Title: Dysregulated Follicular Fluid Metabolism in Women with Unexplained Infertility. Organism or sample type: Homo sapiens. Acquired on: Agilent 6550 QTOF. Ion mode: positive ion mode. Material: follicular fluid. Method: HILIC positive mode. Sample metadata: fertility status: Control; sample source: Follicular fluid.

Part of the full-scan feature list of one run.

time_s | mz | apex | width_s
235 | 166.071 | 3.1e3 | 23
235 | 272.967 | 3.0e3 | 73
235 | 172.106 | 2.9e3 | 97
235 | 214.117 | 2.8e3 | 87
240 | 230.245 | 9.4e3 | 240
240 | 543.339 | 7.9e3 | 170
240 | 138.101 | 7.2e3 | 259
240 | 361.091 | 7.1e3 | 85
240 | 335.097 | 4.1e3 | 83
240 | 223.974 | 3.9e3 | 80
240 | 114.126 | 3.7e3 | 97
240 | 272.256 | 3.6e3 | 198
240 | 561.405 | 3.4e3 | 77
240 | 258.276 | 3.1e3 | 189
240 | 411.107 | 3.1e3 | 84
240 | 685.429 | 3.0e3 | 162
240 | 388.146 | 2.9e3 | 87
240 | 512.498 | 2.9e3 | 175
240 | 280.176 | 2.8e3 | 83
240 | 455.332 | 2.7e3 | 65
240 | 454.118 | 2.7e3 | 59
240 | 262.236 | 2.6e3 | 34
240 | 347.123 | 2.5e3 | 26
240 | 266.112 | 2.4e3 | 54
243 | 573.319 | 6.3e3 | 98
243 | 601.351 | 6.2e3 | 101
243 | 515.316 | 4.7e3 | 98
243 | 596.393 | 3.1e3 | 80
243 | 339.198 | 2.6e3 | 43
243 | 381.185 | 2.4e3 | 50
248 | 722.502 | 9.5e3 | 234
248 | 805.613 | 5.3e3 | 18
248 | 218.206 | 5.0e3 | 126
248 | 734.615 | 4.6e3 | 30
248 | 198.140 | 3.8e3 | 228
248 | 147.159 | 3.8e3 | 87
248 | 335.179 | 2.9e3 | 63
248 | 227.175 | 2.9e3 | 66
248 | 334.113 | 2.7e3 | 69
248 | 495.290 | 2.5e3 | 23
